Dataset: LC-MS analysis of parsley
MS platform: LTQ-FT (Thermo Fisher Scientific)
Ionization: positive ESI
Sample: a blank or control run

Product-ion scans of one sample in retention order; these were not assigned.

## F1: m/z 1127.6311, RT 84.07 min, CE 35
ABUNDANT (above 33% of base peak):
1013.7604 1094.9949 1108.4309 1031.7207 1029.4619 1067.8030 1107.3314
LESS ABUNDANT (8-33%):
1046.1842 1011.3014

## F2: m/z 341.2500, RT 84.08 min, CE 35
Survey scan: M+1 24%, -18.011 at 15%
ABUNDANT (above 33% of base peak):
323.3402
LOW ABUNDANCE (below 8%):
247.2586 135.0332 121.0671 161.1262 231.0856 245.2288 217.0757 203.2391 109.0031 305.2787 173.0447 148.9923 163.1468 142.9558 146.9564 183.0118 169.0367 205.1962 187.0195

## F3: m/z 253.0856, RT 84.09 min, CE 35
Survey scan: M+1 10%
ABUNDANT (above 33% of base peak):
151.0171 235.1387
LESS ABUNDANT (8-33%):
225.1725 238.1387 152.1057 197.1518
LOW ABUNDANCE (below 8%):
122.9597 211.1256 129.0440 217.2214 165.0385 207.0750 195.0778 167.0872 175.2215 233.9963 141.0814 212.1311 125.1103 209.0792 133.0056 238.8758

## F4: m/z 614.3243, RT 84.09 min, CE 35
ABUNDANT (above 33% of base peak):
596.2798 567.5333
LESS ABUNDANT (8-33%):
555.4211 578.1046 572.6715 597.1790 427.0886 569.4043 568.6354 516.7618 449.9484 554.6282 523.7418 581.5338
LOW ABUNDANCE (below 8%):
463.3486 533.5153 605.3232 417.5110 365.1909 478.1721 311.9572 402.1817

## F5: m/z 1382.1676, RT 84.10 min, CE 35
ABUNDANT (above 33% of base peak):
1381.8101

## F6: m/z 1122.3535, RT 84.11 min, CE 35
ABUNDANT (above 33% of base peak):
1122.3665 990.1711 890.2903 878.0698 778.1603
LESS ABUNDANT (8-33%):
991.0181 891.2572 879.0530 687.1227 875.9369 917.8264 790.1445 1091.0376
LOW ABUNDANCE (below 8%):
666.0212 764.5671 900.0153 1104.2866 415.0165 1080.7051 667.5074 560.2827 1082.7618

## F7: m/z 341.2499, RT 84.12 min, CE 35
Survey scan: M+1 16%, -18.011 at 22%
ABUNDANT (above 33% of base peak):
323.2377
LOW ABUNDANCE (below 8%):
247.2586 135.1005 231.1537 121.0848 217.1296 149.0641 305.3007 245.1747 173.1045 109.0678 299.3747 203.1250 107.0726 157.0867 187.1470 161.1485 143.0019 169.0684 146.9516 163.1079 242.8822

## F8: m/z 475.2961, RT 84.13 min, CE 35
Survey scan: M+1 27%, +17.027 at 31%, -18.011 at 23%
ABUNDANT (above 33% of base peak):
419.1606 363.2719
LESS ABUNDANT (8-33%):
457.2012
LOW ABUNDANCE (below 8%):
429.3992 439.2977 415.4733 458.4491 403.0816 433.9186 419.7663

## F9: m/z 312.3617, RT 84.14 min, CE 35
ABUNDANT (above 33% of base peak):
294.2377 271.0186
LESS ABUNDANT (8-33%):
292.0333 272.0784 295.1396
LOW ABUNDANCE (below 8%):
129.9856 215.1238 283.7333 212.1396 276.1612 256.1471 227.9892 238.2067 267.0416 233.2114 115.9596 101.9763 250.1475 230.8699 267.8458 266.1825 252.1668

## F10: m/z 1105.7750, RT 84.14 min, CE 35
ABUNDANT (above 33% of base peak):
1048.1055 1101.3575 631.3876 1086.7126 978.2332 999.1000 814.4221 1062.1129 972.2677
LESS ABUNDANT (8-33%):
779.8972 640.4283 943.9121

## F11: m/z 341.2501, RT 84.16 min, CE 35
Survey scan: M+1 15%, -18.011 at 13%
ABUNDANT (above 33% of base peak):
323.2431
LOW ABUNDANCE (below 8%):
135.0188 247.2609 121.0317 149.1155 203.1114 217.1441 231.1889 305.3643 163.0268 245.1546 259.2231 299.2404 186.9335 147.0861 109.1327 165.0639 173.0765 106.9600 161.0211 151.0811 176.9955

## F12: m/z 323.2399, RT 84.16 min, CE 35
ABUNDANT (above 33% of base peak):
305.2602 247.3067
LESS ABUNDANT (8-33%):
245.2906 183.1270 287.2446 120.9196 277.3073 263.1442 197.0311 135.1142 169.1179 189.1393 295.1711 185.0270 235.0983 105.1185 106.9469 281.8272 157.0361 265.1674 138.9810 149.1174

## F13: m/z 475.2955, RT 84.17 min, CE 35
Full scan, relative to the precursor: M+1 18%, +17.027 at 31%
ABUNDANT (above 33% of base peak):
419.1595 363.1820
LESS ABUNDANT (8-33%):
457.4714
LOW ABUNDANCE (below 8%):
456.6591 459.5208 419.8285 429.3884 325.0693 439.2702 415.3534 430.3249 431.1524

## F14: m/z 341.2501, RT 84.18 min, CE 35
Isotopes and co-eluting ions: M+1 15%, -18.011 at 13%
ABUNDANT (above 33% of base peak):
324.2646 323.3125
LESS ABUNDANT (8-33%):
247.2512
LOW ABUNDANCE (below 8%):
135.1482 217.1681 248.2496 120.9726 149.1136 231.2367 203.1123 161.0811 173.0929 109.0280 122.1548 246.2938 301.0970 305.1177 306.1915 300.3185 232.2234 107.0444 143.1131

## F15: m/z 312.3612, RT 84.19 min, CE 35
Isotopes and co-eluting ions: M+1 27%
ABUNDANT (above 33% of base peak):
294.1393
LESS ABUNDANT (8-33%):
270.8059 254.2085 288.8945 130.0244 267.2494 295.2766 215.0958 272.1335 303.3280 129.1559 143.0503 268.2704 199.0494
LOW ABUNDANCE (below 8%):
157.1805 127.0647 266.1113 276.3081 154.0397 235.2407 212.8651 140.9653

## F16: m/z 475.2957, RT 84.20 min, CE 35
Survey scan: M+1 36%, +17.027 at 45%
ABUNDANT (above 33% of base peak):
419.2400
LESS ABUNDANT (8-33%):
363.2231
LOW ABUNDANCE (below 8%):
457.4837 458.3392 429.3102 459.4156 456.7406 439.0651 433.4923 387.7896 411.4392 347.4113 434.4096

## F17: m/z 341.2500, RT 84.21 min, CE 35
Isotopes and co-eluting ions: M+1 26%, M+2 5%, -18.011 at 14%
ABUNDANT (above 33% of base peak):
324.2693 323.2502
LOW ABUNDANCE (below 8%):
247.3071 217.1918 135.1271 121.0356 231.1945 149.1218 203.1059 109.0590 305.3655 161.0390 232.2019 306.1908 204.0824 173.1809 245.1859 325.3267 187.0623 296.2196 136.1274 299.9554

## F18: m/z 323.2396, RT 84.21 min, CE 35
ABUNDANT (above 33% of base peak):
305.2656
LESS ABUNDANT (8-33%):
247.2744 245.2101 169.0679 183.1439 277.1193 287.2698 134.9733 235.1357 239.2011 157.0853 295.0769 265.2510 185.1779 133.0877 105.1165 267.1184 151.0384 197.1664 199.0447 279.0476 268.2438

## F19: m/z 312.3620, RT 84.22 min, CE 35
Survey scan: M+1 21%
ABUNDANT (above 33% of base peak):
294.2228 270.9635
LESS ABUNDANT (8-33%):
284.0840 181.0846 295.9001 270.1312 224.1438 284.9551
LOW ABUNDANCE (below 8%):
302.1221 110.9828 235.1117 128.9673 157.9919 115.1130 157.0244 269.1327 130.0433 232.9337 253.2104 195.0845 245.1774 143.0885

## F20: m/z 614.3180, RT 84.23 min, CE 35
ABUNDANT (above 33% of base peak):
595.3036 596.4722
LESS ABUNDANT (8-33%):
567.5405 568.6097 579.4470 553.7756 597.2399 572.0673 502.8178 572.8901 515.4815 569.8270 583.3472 220.9913 550.3647 570.7997 457.9117 582.1970 531.9717 509.5306 397.1050 443.3351

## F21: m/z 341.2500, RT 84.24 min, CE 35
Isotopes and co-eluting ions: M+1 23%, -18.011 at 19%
ABUNDANT (above 33% of base peak):
325.3624
LESS ABUNDANT (8-33%):
324.3047
LOW ABUNDANCE (below 8%):
307.3508 109.0505 247.0661 315.3287 135.0957 249.2596 297.1855 123.1435 248.2892 323.0882 333.7874 306.2716 219.2138 273.2504 255.0189 111.1224 301.0583 107.0483 125.0235 137.1270

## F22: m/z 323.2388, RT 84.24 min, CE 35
ABUNDANT (above 33% of base peak):
305.1470
LESS ABUNDANT (8-33%):
183.1414 247.3132 245.2834 169.1174 265.0895 149.1722 267.1411 197.0875 277.1106 268.2491 287.1960 120.9969 221.1643 227.0977 104.9612 135.1211 281.1447 109.0223 133.0994 166.9863 282.1241

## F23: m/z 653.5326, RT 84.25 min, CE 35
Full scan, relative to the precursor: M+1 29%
ABUNDANT (above 33% of base peak):
635.6660
LESS ABUNDANT (8-33%):
634.9354
LOW ABUNDANCE (below 8%):
323.3142 401.2385 465.5042 617.4680 401.9420 389.3651 630.2885 638.1061 309.3401 621.2494 609.7017 611.3276 600.0317 407.3186 527.5329 402.9846 311.1291 455.4326 365.0650 612.1994

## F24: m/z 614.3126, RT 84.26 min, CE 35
ABUNDANT (above 33% of base peak):
596.3739 595.3657
LESS ABUNDANT (8-33%):
577.5665 604.5034 513.3284 554.4155 567.6802 425.4359 573.3658 603.1878 351.2289 262.8273 578.8094 568.3980 553.2411 569.5453 590.8773 308.8534 285.3372 327.3183 608.7499 582.1199

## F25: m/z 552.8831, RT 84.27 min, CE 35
ABUNDANT (above 33% of base peak):
534.7275 535.4814
LESS ABUNDANT (8-33%):
516.9615 544.5362 493.3903 543.6845 507.5961 454.3898 506.2325 312.2220 479.2945 489.0920 365.3813 379.1500 429.4449
LOW ABUNDANCE (below 8%):
496.3915 511.0266 403.3856 419.3220 372.1401 412.4937 332.9551

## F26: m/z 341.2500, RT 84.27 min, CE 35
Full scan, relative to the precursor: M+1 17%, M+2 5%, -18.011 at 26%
ABUNDANT (above 33% of base peak):
314.3689 307.2873
LESS ABUNDANT (8-33%):
334.2271 111.0675 149.0890 121.0409 301.2543 123.0849 135.1096 109.1135 189.0388 175.0887 315.3611 122.1333 131.0286 297.2026 215.1967 249.2447 160.9815 151.1501 259.1752 269.2047

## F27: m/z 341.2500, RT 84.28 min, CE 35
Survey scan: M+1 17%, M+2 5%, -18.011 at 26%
ABUNDANT (above 33% of base peak):
324.3094 323.2945
LOW ABUNDANCE (below 8%):
135.1040 121.0674 247.2944 306.2389 203.1514 305.1893 248.2991 149.0942 232.2692 150.0612 217.1313 161.0968 109.0004 136.0696 300.9349 300.3130 172.9773 122.0531 296.3633 295.2143

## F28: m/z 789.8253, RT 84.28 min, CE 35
ABUNDANT (above 33% of base peak):
733.5757 771.8810 757.8899 753.5632
LESS ABUNDANT (8-33%):
771.2498 772.5508 762.4104 767.0138 423.2790 773.2897 715.5991 575.1238 447.0464 591.2272 744.0724 746.7271 699.2045 723.3502 755.7968 729.6396 731.5449 399.7125

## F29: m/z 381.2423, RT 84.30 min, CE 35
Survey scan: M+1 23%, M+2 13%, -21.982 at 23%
ABUNDANT (above 33% of base peak):
363.2783
LOW ABUNDANCE (below 8%):
339.7213 323.2156 353.2831 337.3338 335.1916 364.3109 360.2411 237.1624 372.2834 321.2454 279.1561

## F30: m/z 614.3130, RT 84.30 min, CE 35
ABUNDANT (above 33% of base peak):
596.3884 595.5090 567.7130 560.6262 568.7322 597.5351
LESS ABUNDANT (8-33%):
365.2944 453.3878 467.5665 532.1424 554.2854 238.2531 525.3599 555.5825 463.3394 405.3655 598.7591 266.0378 578.0121 484.3582 554.9565 469.2726
